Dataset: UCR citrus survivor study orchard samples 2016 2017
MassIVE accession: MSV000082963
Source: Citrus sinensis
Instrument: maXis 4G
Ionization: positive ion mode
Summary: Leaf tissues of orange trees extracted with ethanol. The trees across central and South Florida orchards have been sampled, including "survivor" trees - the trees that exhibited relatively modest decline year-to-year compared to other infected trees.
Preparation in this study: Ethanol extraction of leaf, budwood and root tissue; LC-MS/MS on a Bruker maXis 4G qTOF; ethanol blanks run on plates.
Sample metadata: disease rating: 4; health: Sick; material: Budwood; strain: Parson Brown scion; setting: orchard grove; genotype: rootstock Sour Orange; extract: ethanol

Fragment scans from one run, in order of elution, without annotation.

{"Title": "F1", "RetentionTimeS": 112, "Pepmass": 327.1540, "peaks": [[84.959, 13], [93.067, 15], [113.022, 19], [135.087, 10], [149.057, 18], [159.120, 13], [167.071, 25], [168.060, 10], [177.133, 18], [191.035, 11], [199.038, 10], [205.123, 23], [210.860, 13], [223.129, 39], [239.071, 50], [240.888, 11], [241.050, 13], [255.067, 11], [256.072, 11], [266.949, 13], [271.099, 22], [285.109, 23], [286.053, 13], [295.005, 14], [295.226, 12], [297.110, 19], [311.144, 14], [327.155, 100]]}

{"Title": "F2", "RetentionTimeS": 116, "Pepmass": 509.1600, "peaks": [[142.950, 9], [146.031, 8], [149.063, 10], [177.056, 17], [187.143, 10], [197.047, 9], [251.070, 69], [252.073, 14], [253.108, 9], [267.094, 19], [269.075, 31], [273.858, 9], [276.948, 11], [277.071, 9], [281.079, 100], [282.076, 34], [290.052, 14], [295.164, 15], [299.091, 34], [305.043, 9], [326.148, 15], [326.759, 11], [354.983, 9], [393.137, 10], [438.009, 9], [469.212, 9], [470.840, 9], [488.196, 10]]}

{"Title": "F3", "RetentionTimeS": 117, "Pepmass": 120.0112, "peaks": [[78.984, 16], [96.991, 18], [97.014, 8], [102.014, 10], [109.039, 9], [120.013, 100]]}

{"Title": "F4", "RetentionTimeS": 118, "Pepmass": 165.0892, "peaks": [[84.959, 34], [102.971, 5], [120.978, 8], [125.095, 6], [125.984, 15], [133.980, 47], [135.986, 6], [141.068, 5], [142.985, 40], [143.981, 6], [143.998, 16], [144.033, 9], [147.115, 6], [162.006, 33], [165.091, 100]]}

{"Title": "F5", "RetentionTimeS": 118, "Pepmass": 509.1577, "peaks": [[117.040, 8], [129.012, 9], [145.032, 14], [163.141, 9], [177.053, 34], [209.081, 13], [235.108, 15], [246.956, 13], [251.069, 40], [252.074, 20], [260.962, 10], [265.083, 15], [267.107, 22], [269.082, 18], [281.079, 100], [282.080, 36], [299.090, 65], [326.136, 18], [337.104, 11], [351.037, 8], [352.877, 9], [364.020, 10], [377.192, 11], [386.118, 11], [410.124, 10], [488.198, 36], [489.151, 10], [489.202, 15]]}

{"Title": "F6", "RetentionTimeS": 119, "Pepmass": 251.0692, "peaks": [[107.038, 2], [120.080, 47], [125.984, 2], [133.051, 2], [146.061, 4], [151.040, 3], [155.057, 4], [166.084, 4], [188.012, 2], [188.072, 12], [192.062, 3], [193.031, 2], [204.074, 2], [205.935, 2], [206.031, 2], [206.083, 100], [207.084, 4], [211.983, 2], [213.150, 2], [234.072, 12], [234.942, 4], [237.024, 2], [238.000, 3], [245.977, 2]]}

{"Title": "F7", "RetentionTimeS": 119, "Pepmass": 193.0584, "peaks": [[97.992, 46], [113.954, 32], [135.033, 49], [141.965, 43], [144.056, 38], [146.980, 41], [148.029, 24], [153.026, 40], [155.019, 46], [161.037, 65], [168.058, 17], [170.037, 95], [170.173, 44], [170.962, 46], [172.057, 29], [179.046, 100], [183.160, 41], [186.930, 51], [190.090, 25]]}

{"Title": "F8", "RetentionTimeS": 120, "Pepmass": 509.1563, "peaks": [[117.032, 12], [145.056, 10], [145.069, 12], [146.021, 15], [177.054, 80], [178.062, 14], [179.073, 15], [179.153, 18], [209.083, 19], [217.051, 10], [229.093, 17], [251.068, 26], [269.079, 17], [281.079, 100], [282.080, 21], [299.063, 17], [326.033, 12], [326.137, 38], [327.146, 21], [333.070, 10], [341.067, 11], [343.063, 15], [390.130, 19], [414.511, 12], [466.138, 10], [473.212, 11], [488.192, 52], [506.197, 15]]}

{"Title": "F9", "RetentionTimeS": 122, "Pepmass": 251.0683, "peaks": [[120.082, 22], [127.041, 7], [129.042, 7], [132.103, 6], [133.066, 9], [147.044, 7], [158.037, 9], [160.045, 5], [175.014, 7], [176.992, 8], [191.068, 5], [191.942, 10], [206.078, 16], [207.085, 9], [208.905, 5], [211.945, 7], [216.936, 11], [222.052, 9], [226.946, 6], [229.087, 3], [234.061, 15], [234.948, 20], [240.102, 9], [248.943, 10], [251.069, 100]]}

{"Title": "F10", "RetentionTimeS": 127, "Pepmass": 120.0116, "peaks": [[78.986, 10], [96.996, 35], [114.994, 5], [120.012, 100]]}

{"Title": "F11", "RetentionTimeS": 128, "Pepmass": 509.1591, "peaks": [[136.076, 6], [163.134, 6], [176.048, 6], [188.069, 8], [210.093, 11], [229.084, 9], [242.119, 80], [243.120, 7], [251.069, 53], [260.094, 6], [260.128, 24], [265.076, 7], [269.083, 15], [279.091, 7], [281.082, 100], [282.065, 8], [282.087, 13], [282.111, 7], [299.087, 19], [300.098, 12], [339.116, 7], [341.109, 7], [362.109, 9], [381.101, 8], [384.113, 6], [432.006, 6], [448.845, 7], [481.094, 6]]}

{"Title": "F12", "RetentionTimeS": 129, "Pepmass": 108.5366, "peaks": [[87.003, 44], [96.007, 28], [96.524, 5], [97.514, 26], [98.511, 100], [105.537, 19]]}

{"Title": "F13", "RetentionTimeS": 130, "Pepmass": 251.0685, "peaks": [[93.075, 7], [97.025, 6], [110.999, 5], [134.103, 7], [146.070, 5], [149.136, 4], [158.997, 7], [163.076, 5], [170.962, 6], [180.919, 6], [185.046, 6], [187.079, 4], [189.088, 6], [208.962, 6], [212.020, 9], [216.933, 5], [226.994, 7], [227.096, 6], [229.086, 17], [234.127, 4], [234.949, 34], [237.929, 13], [238.995, 9], [242.943, 7], [247.049, 3], [249.114, 10], [251.071, 100]]}

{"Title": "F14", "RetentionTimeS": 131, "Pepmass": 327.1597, "peaks": [[128.055, 12], [156.087, 11], [159.041, 13], [163.039, 14], [177.089, 10], [185.061, 13], [193.063, 11], [213.059, 13], [216.991, 11], [229.081, 11], [237.058, 11], [240.074, 14], [242.054, 15], [248.062, 12], [255.066, 19], [260.067, 11], [271.098, 32], [272.076, 10], [273.090, 11], [281.034, 13], [281.101, 12], [285.107, 26], [286.111, 10], [297.114, 49], [309.067, 12], [315.002, 11], [325.137, 11], [327.164, 100]]}

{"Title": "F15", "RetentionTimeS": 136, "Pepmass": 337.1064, "peaks": [[121.100, 4], [145.030, 5], [147.119, 5], [158.933, 5], [161.135, 5], [163.038, 5], [177.058, 5], [182.015, 7], [212.146, 4], [229.087, 8], [255.021, 6], [257.986, 5], [263.025, 5], [274.034, 5], [290.897, 9], [291.041, 5], [294.912, 13], [296.046, 5], [297.031, 7], [303.052, 5], [304.911, 5], [313.926, 5], [325.051, 4], [326.156, 5], [329.326, 4], [331.031, 6], [335.105, 6], [337.103, 100]]}

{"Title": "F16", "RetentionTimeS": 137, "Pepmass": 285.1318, "peaks": [[93.068, 7], [173.063, 8], [174.971, 7], [194.044, 9], [219.878, 5], [234.953, 5], [240.862, 4], [241.038, 5], [243.065, 5], [243.099, 10], [244.929, 13], [254.915, 8], [261.915, 11], [262.946, 8], [263.911, 8], [264.900, 4], [265.024, 5], [267.953, 6], [268.075, 7], [272.033, 9], [281.080, 9], [282.347, 6], [285.134, 100]]}

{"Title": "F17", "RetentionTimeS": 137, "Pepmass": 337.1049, "peaks": [[145.032, 8], [152.988, 5], [163.146, 7], [177.054, 4], [198.091, 7], [207.065, 4], [211.026, 6], [229.084, 4], [237.002, 5], [259.097, 7], [260.052, 5], [267.098, 5], [270.914, 5], [280.029, 5], [293.867, 6], [294.918, 14], [296.875, 5], [305.101, 7], [307.111, 5], [308.112, 4], [312.932, 10], [324.867, 6], [328.135, 7], [330.959, 7], [333.061, 5], [333.086, 4], [335.127, 5], [337.104, 100]]}

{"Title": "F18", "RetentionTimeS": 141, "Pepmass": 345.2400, "peaks": [[81.031, 21], [85.030, 7], [105.032, 11], [125.057, 11], [130.027, 8], [135.001, 7], [143.065, 8], [163.077, 6], [163.115, 7], [182.954, 8], [183.097, 7], [207.139, 6], [219.015, 10], [229.087, 6], [243.169, 14], [261.027, 6], [263.087, 9], [270.040, 7], [303.054, 43], [316.056, 9], [317.905, 8], [320.138, 7], [321.020, 9], [330.061, 9], [333.993, 8], [334.066, 100], [336.063, 14], [345.239, 23]]}

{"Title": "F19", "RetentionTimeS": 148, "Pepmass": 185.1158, "peaks": [[81.069, 6], [114.966, 6], [115.013, 11], [118.950, 9], [127.076, 9], [133.977, 9], [137.818, 13], [142.025, 15], [142.985, 33], [147.085, 8], [152.023, 9], [155.087, 7], [159.084, 8], [161.038, 45], [163.941, 12], [170.042, 53], [172.972, 10], [175.908, 6], [177.026, 5], [179.046, 18], [181.003, 14], [182.055, 8], [185.114, 100]]}

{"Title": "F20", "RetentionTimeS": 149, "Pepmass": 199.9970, "peaks": [[115.977, 6], [156.056, 7], [158.004, 22], [158.970, 37], [163.149, 8], [165.070, 8], [174.991, 13], [175.983, 13], [176.016, 18], [176.041, 14], [176.981, 100], [177.073, 7], [178.058, 11], [183.009, 11], [185.019, 7], [185.044, 8], [188.049, 11], [189.052, 7], [193.982, 5], [194.991, 12], [197.052, 7], [200.001, 38]]}

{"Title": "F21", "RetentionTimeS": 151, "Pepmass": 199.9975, "peaks": [[106.991, 23], [108.851, 8], [116.979, 17], [119.084, 9], [125.000, 9], [140.960, 7], [141.024, 8], [143.089, 10], [150.978, 9], [152.937, 6], [156.027, 12], [158.008, 18], [158.968, 17], [167.016, 11], [167.035, 12], [168.042, 9], [170.961, 11], [175.972, 23], [176.009, 10], [176.042, 45], [176.977, 23], [178.015, 9], [185.045, 11], [189.947, 8], [192.000, 9], [195.018, 12], [197.007, 7], [199.996, 100]]}

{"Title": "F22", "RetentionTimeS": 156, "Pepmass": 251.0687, "peaks": [[85.061, 12], [93.069, 9], [107.083, 20], [110.912, 10], [117.995, 21], [137.114, 7], [168.977, 6], [177.002, 9], [181.101, 5], [184.040, 12], [188.982, 11], [195.018, 10], [195.061, 10], [201.011, 16], [205.997, 15], [208.930, 10], [218.057, 6], [220.069, 18], [230.077, 23], [231.078, 9], [234.941, 17], [238.085, 22], [239.085, 10], [242.031, 8], [244.100, 10], [251.070, 100]]}

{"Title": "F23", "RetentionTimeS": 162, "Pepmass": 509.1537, "peaks": [[129.055, 5], [217.085, 4], [229.087, 8], [251.072, 31], [263.030, 4], [267.098, 4], [269.079, 15], [276.033, 7], [281.080, 87], [281.218, 7], [282.087, 10], [299.095, 17], [300.092, 5], [322.107, 9], [333.026, 5], [347.077, 100], [349.085, 5], [364.985, 5], [371.110, 5], [372.113, 4], [394.117, 5], [422.857, 7], [430.847, 4], [445.179, 5], [450.873, 5], [451.438, 4], [457.161, 5], [483.152, 4]]}

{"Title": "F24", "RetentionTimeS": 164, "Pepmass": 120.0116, "peaks": [[78.984, 6], [96.997, 8], [120.012, 100]]}

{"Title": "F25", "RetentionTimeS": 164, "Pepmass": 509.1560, "peaks": [[152.040, 6], [173.096, 6], [226.957, 5], [228.072, 6], [229.087, 12], [247.930, 5], [251.069, 53], [252.066, 8], [253.067, 7], [265.078, 12], [281.079, 100], [282.086, 8], [283.080, 6], [295.106, 6], [298.038, 7], [299.088, 39], [300.090, 11], [319.165, 5], [347.041, 7], [347.077, 51], [388.894, 9], [435.065, 6], [442.135, 7], [446.817, 6], [462.026, 7], [492.794, 6], [506.111, 7], [507.463, 10]]}

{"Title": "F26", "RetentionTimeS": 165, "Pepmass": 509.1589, "peaks": [[159.081, 5], [165.096, 4], [187.034, 6], [197.027, 5], [209.959, 5], [213.068, 4], [219.015, 7], [246.112, 6], [251.067, 31], [252.067, 10], [265.079, 9], [267.098, 5], [269.955, 6], [271.102, 4], [281.079, 100], [283.094, 8], [297.096, 6], [299.095, 19], [322.107, 4], [336.201, 5], [346.983, 5], [347.078, 9], [388.926, 5], [397.068, 8], [402.148, 5], [410.120, 6], [411.133, 5], [486.527, 5]]}

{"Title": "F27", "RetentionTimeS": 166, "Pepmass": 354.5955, "peaks": [[129.058, 5], [130.999, 5], [143.009, 5], [153.018, 25], [177.053, 17], [181.050, 5], [201.005, 7], [217.983, 6], [219.021, 7], [237.033, 5], [238.038, 5], [247.046, 4], [252.059, 6], [255.087, 4], [260.035, 6], [261.059, 5], [291.044, 7], [303.089, 41], [304.084, 11], [313.076, 4], [325.078, 55], [325.189, 5], [334.030, 7], [334.084, 33], [343.088, 100], [344.084, 9], [344.161, 6], [349.057, 6]]}

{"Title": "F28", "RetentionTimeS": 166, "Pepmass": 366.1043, "peaks": [[85.028, 7], [129.054, 3], [143.002, 5], [153.020, 31], [161.014, 3], [177.055, 21], [179.029, 6], [185.011, 6], [195.026, 3], [201.009, 11], [203.023, 4], [207.069, 3], [219.020, 11], [237.030, 9], [251.021, 3], [259.046, 4], [261.050, 5], [301.066, 5], [303.087, 46], [304.091, 7], [325.077, 57], [334.082, 83], [335.083, 3], [343.087, 100], [344.019, 4], [344.090, 7], [346.094, 4], [359.039, 3]]}

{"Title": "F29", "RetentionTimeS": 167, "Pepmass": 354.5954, "peaks": [[85.029, 12], [102.975, 9], [129.056, 9], [153.021, 43], [154.020, 8], [160.011, 7], [177.055, 28], [192.008, 8], [203.024, 18], [231.043, 7], [237.032, 22], [261.041, 8], [267.065, 7], [269.045, 8], [270.057, 15], [277.083, 7], [282.045, 7], [303.052, 9], [303.083, 35], [325.081, 78], [327.761, 9], [329.073, 8], [331.047, 19], [334.081, 50], [343.087, 100], [344.081, 8], [345.080, 8], [350.096, 9]]}

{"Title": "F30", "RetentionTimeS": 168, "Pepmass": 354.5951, "peaks": [[127.026, 8], [137.063, 14], [150.070, 8], [153.017, 15], [173.013, 8], [177.055, 14], [207.065, 8], [222.053, 10], [232.061, 9], [237.028, 12], [253.261, 9], [258.928, 10], [269.039, 7], [276.939, 7], [282.997, 8], [290.056, 8], [303.087, 14], [305.088, 9], [325.081, 29], [331.050, 9], [334.085, 70], [341.097, 9], [343.089, 100], [344.028, 8], [344.092, 17], [346.103, 8], [349.068, 17], [350.060, 12]]}

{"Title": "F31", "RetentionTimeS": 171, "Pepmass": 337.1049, "peaks": [[85.027, 5], [129.054, 5], [146.996, 4], [147.033, 5], [188.061, 5], [190.107, 5], [195.021, 6], [214.070, 6], [230.093, 5], [230.869, 5], [238.079, 6], [258.886, 4], [261.042, 6], [264.129, 7], [271.061, 8], [273.107, 5], [276.882, 4], [280.997, 4], [296.904, 6], [303.989, 7], [304.764, 7], [308.908, 6], [312.931, 8], [315.120, 5], [329.883, 6], [332.940, 7], [335.075, 6], [337.106, 100]]}

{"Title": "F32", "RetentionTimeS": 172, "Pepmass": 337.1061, "peaks": [[105.032, 8], [151.060, 10], [161.041, 5], [162.005, 5], [177.007, 6], [187.033, 5], [187.990, 6], [212.932, 5], [213.047, 8], [223.070, 6], [229.081, 8], [234.996, 8], [258.905, 6], [274.039, 6], [274.870, 6], [276.906, 8], [288.890, 7], [291.056, 5], [301.915, 7], [308.901, 5], [310.903, 6], [311.131, 5], [314.893, 11], [315.102, 6], [316.100, 8], [323.017, 6], [331.219, 7], [337.104, 100]]}

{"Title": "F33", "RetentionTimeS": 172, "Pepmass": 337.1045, "peaks": [[105.035, 6], [120.054, 6], [161.029, 6], [167.074, 8], [175.043, 6], [177.058, 9], [178.055, 6], [179.021, 7], [207.069, 6], [222.034, 6], [229.047, 5], [233.060, 5], [234.073, 7], [260.966, 5], [264.113, 9], [265.027, 6], [276.900, 5], [280.862, 5], [290.060, 9], [294.046, 5], [295.156, 7], [299.891, 6], [308.902, 10], [312.931, 16], [317.941, 5], [326.079, 5], [335.076, 5], [337.103, 100]]}

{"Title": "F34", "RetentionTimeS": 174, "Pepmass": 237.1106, "peaks": [[123.042, 23], [166.954, 11], [193.223, 5], [194.070, 10], [205.033, 12], [214.933, 13], [216.074, 15], [237.111, 100]]}

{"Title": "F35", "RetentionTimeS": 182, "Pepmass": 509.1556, "peaks": [[117.031, 8], [135.044, 6], [165.096, 8], [175.035, 6], [177.055, 12], [201.161, 8], [207.069, 25], [229.087, 8], [251.067, 31], [252.070, 10], [259.051, 6], [263.088, 8], [265.086, 14], [266.093, 6], [269.081, 12], [281.077, 100], [282.083, 15], [299.091, 28], [300.081, 10], [303.086, 6], [346.004, 6], [355.077, 6], [393.292, 7], [428.868, 8], [429.116, 6], [507.115, 6], [507.154, 6], [509.159, 7]]}

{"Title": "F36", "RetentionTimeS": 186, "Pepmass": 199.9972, "peaks": [[88.988, 12], [95.079, 8], [106.989, 15], [125.005, 31], [125.095, 7], [138.043, 12], [140.946, 9], [149.937, 8], [158.003, 21], [158.969, 13], [175.973, 14], [176.018, 8], [176.042, 15], [176.945, 7], [176.983, 86], [181.993, 8], [186.055, 10], [188.974, 5], [192.990, 15], [194.034, 10], [194.990, 10], [197.061, 17], [199.995, 100]]}

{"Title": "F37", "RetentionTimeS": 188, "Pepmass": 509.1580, "peaks": [[129.071, 5], [175.037, 5], [177.055, 20], [229.048, 6], [244.066, 5], [251.067, 38], [251.127, 9], [254.260, 6], [265.088, 14], [266.072, 5], [267.102, 6], [273.031, 5], [280.135, 6], [281.083, 100], [281.136, 6], [282.083, 16], [290.078, 5], [297.095, 6], [299.086, 38], [300.091, 6], [333.042, 8], [335.093, 5], [348.105, 14], [361.870, 5], [369.117, 8], [377.027, 6], [407.130, 8], [418.036, 5]]}

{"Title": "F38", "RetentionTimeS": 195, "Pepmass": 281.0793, "peaks": [[98.976, 8], [99.044, 7], [105.030, 16], [109.099, 6], [147.042, 5], [177.050, 10], [211.974, 7], [220.956, 7], [227.886, 8], [229.087, 17], [234.818, 9], [247.086, 8], [249.004, 7], [250.064, 8], [252.219, 5], [255.967, 9], [279.088, 10], [281.081, 100]]}

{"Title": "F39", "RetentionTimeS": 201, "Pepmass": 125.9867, "peaks": [[84.960, 100], [86.951, 10], [102.969, 4], [125.985, 5]]}

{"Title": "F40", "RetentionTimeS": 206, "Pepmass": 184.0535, "peaks": [[92.011, 23], [106.024, 13], [113.966, 39], [124.976, 31], [125.988, 14], [131.960, 15], [133.974, 23], [135.028, 18], [141.961, 58], [142.953, 15], [142.983, 26], [152.036, 18], [153.020, 16], [156.134, 14], [159.969, 100], [161.037, 20], [162.006, 16], [169.159, 22], [170.043, 60], [171.045, 17], [172.038, 15], [172.965, 33], [173.044, 22], [173.202, 15], [173.965, 23], [178.059, 15], [179.048, 51], [182.051, 16]]}

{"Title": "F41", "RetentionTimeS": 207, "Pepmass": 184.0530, "peaks": [[96.992, 19], [97.969, 54], [123.023, 28], [133.980, 74], [135.037, 18], [140.961, 15], [141.960, 42], [143.976, 22], [152.053, 55], [159.971, 82], [161.037, 100], [161.972, 28], [162.009, 36], [163.005, 26], [163.114, 44], [163.961, 31], [167.106, 16], [170.042, 92], [170.072, 22], [172.025, 23], [172.039, 21], [172.968, 61], [174.975, 22], [177.992, 22], [179.046, 65], [179.984, 18], [182.055, 32]]}

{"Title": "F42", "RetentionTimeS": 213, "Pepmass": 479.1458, "peaks": [[137.120, 4], [183.084, 5], [199.063, 8], [205.051, 4], [213.056, 6], [235.136, 4], [236.134, 4], [240.054, 4], [251.069, 100], [252.073, 11], [253.107, 23], [259.902, 4], [266.068, 5], [269.080, 24], [270.080, 5], [290.970, 6], [308.871, 4], [318.096, 4], [318.135, 5], [339.099, 6], [351.375, 4], [354.876, 6], [375.112, 5], [381.130, 4], [390.884, 4], [428.214, 4], [429.943, 5], [438.906, 5]]}

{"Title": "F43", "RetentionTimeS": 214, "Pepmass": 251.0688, "peaks": [[105.035, 41], [115.957, 38], [117.994, 34], [123.041, 83], [137.062, 100], [157.093, 47], [174.991, 26], [179.066, 40], [182.936, 47], [194.029, 64], [195.063, 43], [198.919, 32], [200.942, 91], [217.921, 36], [218.066, 23], [218.968, 40], [223.966, 62], [226.949, 47], [228.895, 83], [229.092, 49], [233.034, 53], [234.939, 38], [239.049, 64], [241.087, 45]]}

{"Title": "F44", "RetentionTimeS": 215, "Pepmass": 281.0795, "peaks": [[170.052, 15], [171.083, 10], [174.098, 12], [179.104, 6], [195.018, 13], [198.084, 14], [202.048, 9], [221.090, 9], [234.958, 6], [234.989, 6], [236.945, 10], [248.142, 7], [253.033, 7], [258.080, 9], [271.141, 8], [273.065, 9], [281.082, 100]]}

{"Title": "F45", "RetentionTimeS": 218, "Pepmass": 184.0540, "peaks": [[84.959, 14], [97.031, 11], [118.946, 10], [123.117, 17], [125.843, 10], [129.064, 9], [131.969, 26], [133.983, 22], [141.957, 31], [142.980, 18], [144.000, 13], [145.110, 13], [151.072, 9], [155.033, 13], [159.948, 10], [159.969, 100], [160.072, 12], [161.037, 14], [163.094, 9], [163.114, 12], [163.963, 11], [164.038, 14], [170.032, 25], [172.929, 14], [172.970, 61], [177.046, 9], [177.948, 12], [179.047, 27]]}

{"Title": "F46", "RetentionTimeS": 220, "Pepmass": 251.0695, "peaks": [[115.953, 7], [120.046, 10], [134.940, 9], [156.807, 3], [185.923, 6], [192.996, 6], [202.942, 9], [203.980, 10], [205.034, 6], [214.940, 11], [228.935, 5], [229.096, 5], [230.928, 6], [230.974, 5], [234.943, 5], [238.922, 8], [244.068, 6], [251.070, 100]]}

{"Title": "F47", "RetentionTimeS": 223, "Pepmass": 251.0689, "peaks": [[142.071, 5], [163.150, 7], [178.089, 7], [179.026, 8], [209.149, 7], [215.145, 6], [228.050, 6], [230.932, 5], [234.938, 7], [236.021, 6], [240.812, 8], [241.944, 5], [247.967, 5], [248.992, 5], [251.070, 100]]}

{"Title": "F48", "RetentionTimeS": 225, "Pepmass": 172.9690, "peaks": [[84.959, 12], [126.006, 7], [132.003, 38], [133.049, 15], [141.996, 8], [142.986, 15], [145.006, 12], [147.043, 12], [150.015, 100], [151.013, 11], [170.041, 59]]}

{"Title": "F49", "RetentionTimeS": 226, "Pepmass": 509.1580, "peaks": [[163.143, 4], [203.182, 4], [246.114, 4], [251.070, 40], [259.095, 6], [260.114, 5], [267.039, 8], [269.079, 7], [281.077, 100], [282.012, 4], [282.059, 6], [282.084, 16], [299.088, 31], [319.040, 4], [322.106, 5], [392.021, 5], [401.119, 5], [402.161, 5], [409.898, 6], [428.876, 5], [438.990, 4], [443.068, 5], [446.839, 6], [463.952, 5], [466.877, 4], [490.146, 5], [490.659, 5], [507.227, 5]]}

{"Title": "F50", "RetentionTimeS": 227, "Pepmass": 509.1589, "peaks": [[117.996, 12], [171.941, 10], [189.923, 11], [199.069, 13], [229.079, 11], [251.067, 54], [253.011, 10], [258.956, 9], [260.058, 11], [265.079, 29], [267.101, 11], [269.075, 21], [271.106, 15], [281.043, 18], [281.079, 100], [282.056, 13], [282.083, 20], [289.044, 11], [293.022, 10], [296.078, 9], [299.091, 44], [343.083, 10], [356.756, 14], [362.372, 11], [467.311, 12], [472.952, 10], [476.131, 12], [480.938, 11]]}

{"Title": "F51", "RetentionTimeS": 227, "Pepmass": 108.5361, "peaks": [[87.004, 40], [87.414, 5], [97.513, 12], [97.987, 14], [98.047, 7], [98.391, 9], [98.513, 100], [98.665, 7]]}
